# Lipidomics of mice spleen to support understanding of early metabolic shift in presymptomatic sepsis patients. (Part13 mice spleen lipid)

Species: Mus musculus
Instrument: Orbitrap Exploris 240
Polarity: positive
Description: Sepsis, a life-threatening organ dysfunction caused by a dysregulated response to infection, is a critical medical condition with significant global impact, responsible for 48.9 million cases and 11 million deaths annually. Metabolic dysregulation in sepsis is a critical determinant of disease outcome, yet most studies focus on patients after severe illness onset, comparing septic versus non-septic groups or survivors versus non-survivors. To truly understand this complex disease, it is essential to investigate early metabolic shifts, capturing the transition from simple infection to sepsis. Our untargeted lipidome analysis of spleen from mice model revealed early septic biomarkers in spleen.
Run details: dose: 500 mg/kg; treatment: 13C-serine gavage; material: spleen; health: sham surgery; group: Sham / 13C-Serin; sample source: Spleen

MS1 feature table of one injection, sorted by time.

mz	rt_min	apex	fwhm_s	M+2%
227.449	0.74	1.9e6	4	-
263.128	0.74	1.3e6	3	-
680.292	0.75	2.1e6	3	-
277.107	0.75	2.1e6	4	-
279.123	0.75	1.7e6	4	-
297.133	0.75	1.4e6	5	-
500.302	0.75	1.4e6	4	-
289.191	0.75	1.3e6	4	-
461.294	0.75	1.1e6	5	-
325.026	0.77	1.6e6	3	-
514.297	0.78	1.8e6	7	96
486.266	0.78	1.4e6	3	-
453.186	0.78	5.9e5	6	-
736.354	0.79	2.4e6	6	-
458.289	0.79	1.1e6	3	-
640.895	0.79	1.0e6	10	-
367.105	0.79	9.0e5	4	-
725.969	0.79	8.7e5	3	-
312.040	0.79	8.4e5	3	-
228.269	0.79	7.9e5	3	-
996.600	0.80	1.3e6	10	-
499.304	0.80	9.9e5	5	-
295.101	0.80	7.1e5	3	-
269.175	0.80	6.1e5	2	-
457.222	0.80	5.2e5	2	-
429.227	0.81	1.1e6	3	-
809.540	0.81	4.7e5	5	-
282.114	0.81	4.6e5	3	-
563.699	0.81	2.5e5	3	-
214.253	0.82	8.5e5	3	-
390.219	0.82	6.7e5	3	-
355.070	0.82	6.1e5	5	-
910.563	0.82	4.0e5	3	-
434.032	0.82	3.4e5	9	-
411.127	0.82	2.2e5	3	-
335.133	0.83	7.3e5	5	-
288.290	0.83	4.2e5	5	-
472.307	0.84	9.9e5	3	-
399.217	0.84	5.2e5	3	-
381.120	0.84	3.9e5	3	-
253.180	0.84	3.7e5	3	-
540.697	0.84	3.6e5	5	-
880.621	0.84	2.7e5	4	-
868.516	0.84	2.3e5	3	-
493.353	0.84	2.2e5	4	-
288.253	0.85	2.4e6	3	-
477.223	0.85	4.7e5	4	-
449.327	0.85	4.1e5	4	-
405.301	0.85	3.3e5	4	-
471.340	0.85	3.0e5	4	-
348.059	0.85	2.7e5	4	-
505.254	0.85	2.7e5	5	-
203.143	0.85	2.3e5	4	-
427.599	0.85	2.2e5	5	-
452.322	0.86	1.2e6	3	12
307.032	0.86	9.2e5	4	47
578.374	0.86	8.7e5	11	-
533.285	0.86	7.7e5	4	-
460.197	0.86	5.7e5	4	-
836.594	0.86	5.1e5	5	-
283.126	0.86	4.5e5	6	-
427.314	0.86	3.6e5	5	-
508.384	0.86	2.6e5	3	-
558.421	0.86	2.1e5	5	-
457.277	0.86	2.1e5	4	-
567.364	0.88	1.7e6	3	-
748.542	0.88	1.5e6	5	13
414.228	0.88	1.3e6	4	-
339.153	0.88	9.4e5	5	-
792.568	0.88	8.4e5	4	15
442.259	0.88	4.2e5	4	-
304.300	0.88	3.8e5	6	-
298.082	0.88	2.8e5	3	-
579.043	0.88	2.5e5	8	-
804.491	0.88	2.4e5	8	-
299.078	0.88	2.2e5	3	-
704.516	0.89	1.9e6	5	11
640.393	0.89	1.5e6	10	11
297.082	0.89	1.4e6	4	-
478.236	0.89	1.2e6	3	30
516.332	0.89	1.2e6	4	-
299.062	0.89	1.0e6	5	-
450.204	0.89	1.0e6	3	35
331.217	0.89	9.7e5	3	-
225.043	0.89	7.6e5	4	-
866.555	0.89	6.7e5	10	-
224.062	0.89	5.6e5	4	-
530.348	0.89	5.6e5	5	-
225.060	0.89	5.0e5	3	-
337.075	0.89	4.6e5	4	-
433.782	0.89	4.1e5	6	-
492.251	0.89	3.7e5	3	32
251.128	0.89	3.4e5	3	-
281.051	0.89	3.0e5	5	-
300.061	0.89	2.2e5	3	-
457.258	0.89	2.2e5	3	-
309.170	0.89	2.2e5	3	-
430.259	0.90	3.8e5	4	-
522.374	0.90	3.1e5	4	-
428.280	0.90	2.7e5	3	-
